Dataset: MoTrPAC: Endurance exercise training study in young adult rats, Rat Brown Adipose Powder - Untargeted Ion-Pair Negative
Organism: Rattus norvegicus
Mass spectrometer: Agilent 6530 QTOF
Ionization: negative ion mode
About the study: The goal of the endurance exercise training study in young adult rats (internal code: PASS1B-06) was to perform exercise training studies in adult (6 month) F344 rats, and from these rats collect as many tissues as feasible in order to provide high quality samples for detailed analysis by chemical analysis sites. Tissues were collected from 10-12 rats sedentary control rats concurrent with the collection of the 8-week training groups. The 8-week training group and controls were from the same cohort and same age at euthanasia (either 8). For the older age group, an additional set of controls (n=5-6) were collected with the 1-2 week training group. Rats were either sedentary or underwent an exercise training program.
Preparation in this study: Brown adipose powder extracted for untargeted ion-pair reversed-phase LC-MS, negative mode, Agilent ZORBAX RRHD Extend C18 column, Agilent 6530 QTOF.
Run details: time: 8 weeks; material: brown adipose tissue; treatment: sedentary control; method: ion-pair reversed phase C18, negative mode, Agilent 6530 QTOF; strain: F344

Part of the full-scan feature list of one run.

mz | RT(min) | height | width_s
599.268 | 2.41 | 8.2e3 | 9
446.190 | 2.41 | 8.0e3 | 8
895.472 | 2.41 | 7.3e3 | 7
883.435 | 2.41 | 7.2e3 | 7
1042.529 | 2.41 | 6.7e3 | 6
368.076 | 2.41 | 6.7e3 | 13
270.005 | 2.41 | 6.6e3 | 13
593.225 | 2.41 | 6.6e3 | 8
200.057 | 2.41 | 6.5e3 | 11
671.322 | 2.41 | 5.9e3 | 9
505.208 | 2.41 | 5.9e3 | 7
317.102 | 2.41 | 5.6e3 | 11
1036.510 | 2.41 | 5.2e3 | 6
215.065 | 2.41 | 5.2e3 | 13
576.159 | 2.41 | 5.1e3 | 10
748.412 | 2.41 | 4.9e3 | 7
609.289 | 2.41 | 4.8e3 | 8
812.361 | 2.41 | 4.7e3 | 9
766.300 | 2.41 | 4.7e3 | 5
746.303 | 2.41 | 4.6e3 | 8
919.376 | 2.41 | 4.5e3 | 7
894.269 | 2.41 | 4.5e3 | 8
867.323 | 2.41 | 4.3e3 | 8
380.127 | 2.41 | 4.2e3 | 7
751.339 | 2.41 | 4.1e3 | 6
770.315 | 2.41 | 4.0e3 | 7
685.273 | 2.41 | 3.9e3 | 12
379.172 | 2.41 | 3.9e3 | 7
1063.311 | 2.41 | 3.9e3 | 7
541.174 | 2.41 | 3.8e3 | 7
1072.456 | 2.41 | 3.8e3 | 6
1058.497 | 2.41 | 3.6e3 | 6
1195.604 | 2.41 | 3.6e3 | 4
983.410 | 2.41 | 3.5e3 | 8
911.438 | 2.41 | 3.5e3 | 6
680.270 | 2.41 | 3.5e3 | 8
892.259 | 2.41 | 3.5e3 | 6
898.274 | 2.41 | 3.5e3 | 7
437.037 | 2.41 | 3.3e3 | 11
923.389 | 2.41 | 3.2e3 | 6
383.141 | 2.41 | 3.2e3 | 10
729.236 | 2.41 | 3.2e3 | 9
658.285 | 2.41 | 3.1e3 | 6
824.398 | 2.41 | 3.1e3 | 7
1066.518 | 2.41 | 3.0e3 | 5
917.365 | 2.41 | 2.9e3 | 4
901.485 | 2.41 | 2.8e3 | 5
410.081 | 2.41 | 2.8e3 | 9
1020.398 | 2.41 | 2.7e3 | 6
915.340 | 2.41 | 2.6e3 | 7
1078.482 | 2.41 | 2.6e3 | 6
1064.513 | 2.41 | 2.5e3 | 4
173.962 | 2.41 | 2.5e3 | 16
683.276 | 2.42 | 9.4e3 | 10
588.114 | 2.42 | 9.0e3 | 10
714.247 | 2.42 | 8.9e3 | 10
111.021 | 2.42 | 8.3e3 | 14
115.921 | 2.42 | 8.2e3 | 16
532.196 | 2.42 | 6.7e3 | 11
818.379 | 2.42 | 6.1e3 | 9
570.143 | 2.42 | 6.0e3 | 11
375.120 | 2.42 | 5.1e3 | 10
702.292 | 2.42 | 4.9e3 | 10
564.178 | 2.42 | 4.8e3 | 8
659.286 | 2.42 | 4.8e3 | 10
152.035 | 2.42 | 4.7e3 | 7
590.113 | 2.42 | 4.6e3 | 10
456.119 | 2.42 | 4.0e3 | 13
849.347 | 2.42 | 3.9e3 | 9
608.292 | 2.42 | 3.8e3 | 7
565.179 | 2.42 | 3.4e3 | 8
460.127 | 2.42 | 3.3e3 | 15
567.188 | 2.42 | 2.8e3 | 9
689.294 | 2.42 | 2.8e3 | 9
855.363 | 2.42 | 2.7e3 | 9
989.427 | 2.42 | 2.6e3 | 7
869.319 | 2.42 | 2.6e3 | 8
1002.419 | 2.42 | 2.6e3 | 8
832.330 | 2.42 | 2.5e3 | 7
665.303 | 2.44 | 1.2e4 | 11
549.215 | 2.44 | 1.1e4 | 11
696.274 | 2.44 | 6.7e3 | 11
461.122 | 2.44 | 5.6e3 | 14
836.351 | 2.44 | 4.4e3 | 10
588.212 | 2.44 | 3.8e3 | 12
534.212 | 2.44 | 2.9e3 | 8
585.110 | 2.44 | 2.7e3 | 11
604.084 | 2.44 | 2.7e3 | 15
720.265 | 2.44 | 2.5e3 | 9
741.288 | 2.44 | 2.5e3 | 10
417.067 | 2.46 | 9.2e3 | 15
612.202 | 2.46 | 6.4e3 | 14
487.089 | 2.46 | 6.0e3 | 12
423.082 | 2.46 | 5.9e3 | 13
412.113 | 2.46 | 3.5e3 | 14
712.240 | 2.46 | 3.4e3 | 9
371.190 | 2.46 | 3.3e3 | 12
759.261 | 2.46 | 3.0e3 | 13
615.207 | 2.46 | 2.9e3 | 9
131.916 | 2.46 | 2.9e3 | 17
134.047 | 2.46 | 2.7e3 | 8
459.126 | 2.47 | 1.1e4 | 16
430.076 | 2.47 | 8.0e3 | 9
594.229 | 2.47 | 7.9e3 | 14
447.172 | 2.47 | 7.2e3 | 16
541.130 | 2.47 | 6.7e3 | 7
294.094 | 2.47 | 6.4e3 | 28
625.201 | 2.47 | 5.1e3 | 14
643.174 | 2.47 | 4.7e3 | 7
490.097 | 2.47 | 3.8e3 | 14
765.281 | 2.47 | 3.7e3 | 13
543.197 | 2.47 | 3.7e3 | 12
388.176 | 2.47 | 3.6e3 | 11
517.140 | 2.47 | 3.6e3 | 21
432.072 | 2.47 | 3.3e3 | 13
694.206 | 2.47 | 3.3e3 | 5
645.173 | 2.47 | 3.0e3 | 11
701.093 | 2.47 | 2.7e3 | 10
523.156 | 2.49 | 8.5e3 | 7
118.929 | 2.49 | 7.3e3 | 14
472.125 | 2.49 | 6.6e3 | 6
478.141 | 2.49 | 6.6e3 | 8
376.098 | 2.49 | 4.7e3 | 13
464.036 | 2.49 | 4.4e3 | 14
623.131 | 2.49 | 4.0e3 | 5
384.082 | 2.49 | 3.6e3 | 14
572.101 | 2.49 | 3.5e3 | 7
617.113 | 2.49 | 3.3e3 | 7
676.232 | 2.49 | 3.3e3 | 18
133.924 | 2.49 | 3.3e3 | 14
303.084 | 2.49 | 3.2e3 | 9
369.078 | 2.49 | 3.2e3 | 16
517.039 | 2.49 | 2.9e3 | 16
699.115 | 2.49 | 2.7e3 | 8
688.187 | 2.49 | 2.6e3 | 21
599.142 | 2.49 | 2.5e3 | 9
457.126 | 2.49 | 2.5e3 | 13
388.052 | 2.51 | 8.9e3 | 13
470.056 | 2.51 | 6.9e3 | 10
554.128 | 2.51 | 5.4e3 | 6
534.083 | 2.51 | 5.0e3 | 12
512.080 | 2.51 | 4.2e3 | 6
347.046 | 2.51 | 4.0e3 | 5
416.018 | 2.51 | 4.0e3 | 9
407.068 | 2.51 | 3.9e3 | 7
446.066 | 2.51 | 3.8e3 | 10
536.059 | 2.51 | 3.6e3 | 7
576.110 | 2.51 | 3.4e3 | 5
605.158 | 2.51 | 3.4e3 | 7
279.039 | 2.51 | 3.3e3 | 13
345.992 | 2.51 | 2.9e3 | 9
499.068 | 2.51 | 2.7e3 | 7
548.036 | 2.51 | 2.7e3 | 15
303.081 | 2.51 | 2.7e3 | 15
257.080 | 2.51 | 2.6e3 | 4
550.056 | 2.51 | 2.6e3 | 9
452.083 | 2.52 | 8.9e3 | 11
401.052 | 2.52 | 8.1e3 | 6
441.007 | 2.52 | 6.2e3 | 7
423.033 | 2.52 | 4.6e3 | 8
552.058 | 2.52 | 4.4e3 | 10
523.007 | 2.52 | 3.4e3 | 6
528.068 | 2.52 | 3.4e3 | 14
443.002 | 2.52 | 3.1e3 | 7
610.063 | 2.52 | 2.6e3 | 7
546.041 | 2.54 | 5.8e3 | 12
628.042 | 2.54 | 4.2e3 | 8
382.981 | 2.54 | 3.8e3 | 7
505.035 | 2.54 | 3.6e3 | 7
506.026 | 2.54 | 2.5e3 | 6
141.017 | 2.56 | 1.4e4 | 27
628.046 | 2.56 | 4.3e3 | 11
472.053 | 2.56 | 2.9e3 | 12
614.926 | 2.57 | 2.8e3 | 17
646.022 | 2.57 | 2.5e3 | 9
374.993 | 2.59 | 8.9e3 | 19
236.972 | 2.59 | 7.9e3 | 32
143.992 | 2.59 | 3.3e3 | 11
456.995 | 2.61 | 5.5e3 | 23
400.978 | 2.61 | 4.6e3 | 24
574.948 | 2.61 | 3.8e3 | 18
394.962 | 2.61 | 3.4e3 | 24
249.979 | 2.61 | 3.2e3 | 23
576.940 | 2.61 | 2.9e3 | 19
387.027 | 2.61 | 2.8e3 | 14
656.950 | 2.61 | 2.6e3 | 16
319.982 | 2.61 | 2.6e3 | 22
299.006 | 2.62 | 1.4e4 | 21
398.982 | 2.62 | 8.7e3 | 28
463.012 | 2.62 | 7.9e3 | 18
316.979 | 2.62 | 7.7e3 | 27
480.985 | 2.62 | 7.6e3 | 24
474.968 | 2.62 | 7.1e3 | 24
232.870 | 2.62 | 5.7e3 | 16
545.014 | 2.62 | 3.8e3 | 9
558.965 | 2.62 | 3.5e3 | 16
476.964 | 2.62 | 3.5e3 | 23
620.999 | 2.62 | 3.1e3 | 11
429.951 | 2.62 | 2.7e3 | 17
381.009 | 2.64 | 1.2e4 | 20
